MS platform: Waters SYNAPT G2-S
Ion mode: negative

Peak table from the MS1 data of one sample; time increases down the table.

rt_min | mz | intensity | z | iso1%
1.53 | 363.093 | 6.1e2 | - | -
1.53 | 287.985 | 4.2e2 | - | -
1.53 | 467.091 | 4.1e2 | - | -
1.53 | 147.012 | 3.9e2 | - | -
1.53 | 335.103 | 3.8e2 | - | -
1.55 | 297.119 | 4.5e3 | - | -
1.55 | 205.036 | 2.9e3 | - | -
1.55 | 529.077 | 2.5e3 | - | -
1.55 | 305.054 | 2.4e3 | - | -
1.55 | 135.045 | 2.2e3 | - | -
1.55 | 454.194 | 1.8e3 | - | -
1.55 | 440.085 | 1.7e3 | 1 | 28
1.55 | 171.066 | 1.6e3 | - | -
1.55 | 227.056 | 1.6e3 | - | -
1.55 | 192.981 | 1.5e3 | - | -
1.55 | 266.035 | 1.5e3 | - | -
1.55 | 269.079 | 1.4e3 | - | -
1.55 | 413.121 | 1.3e3 | - | -
1.55 | 226.036 | 1.1e3 | - | -
1.55 | 307.052 | 1.1e3 | - | -
1.55 | 598.249 | 9.7e2 | - | -
1.55 | 389.110 | 9.7e2 | - | -
1.55 | 200.986 | 9.0e2 | - | -
1.55 | 128.072 | 8.3e2 | - | -
1.55 | 300.120 | 5.4e2 | - | -
1.55 | 107.050 | 5.1e2 | - | -
1.55 | 230.997 | 4.7e2 | - | -
1.55 | 234.008 | 4.0e2 | - | -
1.55 | 154.014 | 3.6e2 | - | -
1.57 | 162.023 | 4.5e3 | - | -
1.57 | 273.061 | 3.0e3 | - | -
1.57 | 293.034 | 1.5e3 | - | -
1.57 | 354.083 | 1.3e3 | - | -
1.57 | 331.097 | 1.3e3 | - | -
1.57 | 341.147 | 7.9e2 | - | -
1.57 | 601.161 | 7.5e2 | - | -
1.59 | 232.082 | 2.6e3 | - | -
1.59 | 172.061 | 2.1e3 | - | -
1.59 | 283.044 | 1.7e3 | - | -
1.59 | 177.010 | 1.5e3 | - | -
1.59 | 243.050 | 8.6e2 | - | -
1.59 | 351.094 | 6.8e2 | - | -
1.59 | 191.092 | 5.6e2 | - | -
1.59 | 290.034 | 5.1e2 | - | -
1.59 | 458.031 | 3.8e2 | - | -
1.59 | 212.056 | 3.7e2 | - | -
1.60 | 160.061 | 4.8e3 | - | -
1.60 | 158.082 | 3.2e3 | - | -
1.60 | 301.998 | 3.0e3 | - | -
1.60 | 116.071 | 2.6e3 | - | -
1.60 | 293.087 | 1.3e3 | - | -
1.60 | 427.138 | 7.9e2 | - | -
1.60 | 345.178 | 7.6e2 | - | -
1.60 | 141.019 | 7.4e2 | - | -
1.60 | 539.074 | 6.5e2 | - | -
1.60 | 123.045 | 5.8e2 | - | -
1.60 | 193.020 | 3.8e2 | - | -
1.62 | 258.008 | 4.8e3 | - | -
1.62 | 160.040 | 3.8e3 | - | -
1.62 | 244.083 | 3.8e3 | - | -
1.62 | 234.992 | 2.8e3 | - | -
1.62 | 184.061 | 2.8e3 | - | -
1.62 | 211.072 | 2.6e3 | - | -
1.62 | 178.054 | 2.1e3 | - | -
1.62 | 171.030 | 2.0e3 | - | -
1.62 | 418.131 | 1.2e3 | - | -
1.62 | 410.072 | 1.0e3 | - | -
1.62 | 323.097 | 1.0e3 | - | -
1.62 | 497.115 | 5.9e2 | - | -
1.64 | 267.074 | 4.8e3 | - | -
1.64 | 302.082 | 2.8e3 | - | -
1.64 | 320.092 | 2.2e3 | - | -
1.64 | 271.991 | 1.8e3 | - | -
1.64 | 239.068 | 1.6e3 | - | -
1.64 | 213.087 | 1.5e3 | - | -
1.64 | 757.255 | 1.2e3 | - | -
1.64 | 179.056 | 7.3e2 | - | -
1.64 | 371.101 | 4.3e2 | - | -
1.64 | 452.083 | 4.2e2 | - | -
1.65 | 253.083 | 6.0e3 | - | -
1.65 | 309.119 | 5.6e3 | 1 | 12
1.65 | 288.121 | 4.9e3 | - | -
1.65 | 291.018 | 4.8e3 | - | -
1.65 | 139.040 | 4.8e3 | - | -
1.65 | 250.075 | 4.3e3 | - | -
1.65 | 143.035 | 3.6e3 | - | -
1.65 | 339.070 | 2.5e3 | - | -
1.65 | 197.046 | 2.2e3 | - | -
1.65 | 121.030 | 2.1e3 | - | -
1.65 | 245.061 | 1.8e3 | - | -
1.65 | 382.120 | 1.4e3 | - | -
1.65 | 413.167 | 1.3e3 | - | -
1.65 | 275.024 | 1.2e3 | - | -
1.65 | 335.098 | 1.1e3 | - | -
1.65 | 279.018 | 1.1e3 | - | -
1.65 | 435.079 | 1.1e3 | - | -
1.65 | 360.141 | 1.1e3 | - | -
1.65 | 156.066 | 7.1e2 | - | -
1.65 | 379.034 | 5.4e2 | - | -
1.65 | 306.121 | 5.2e2 | - | -
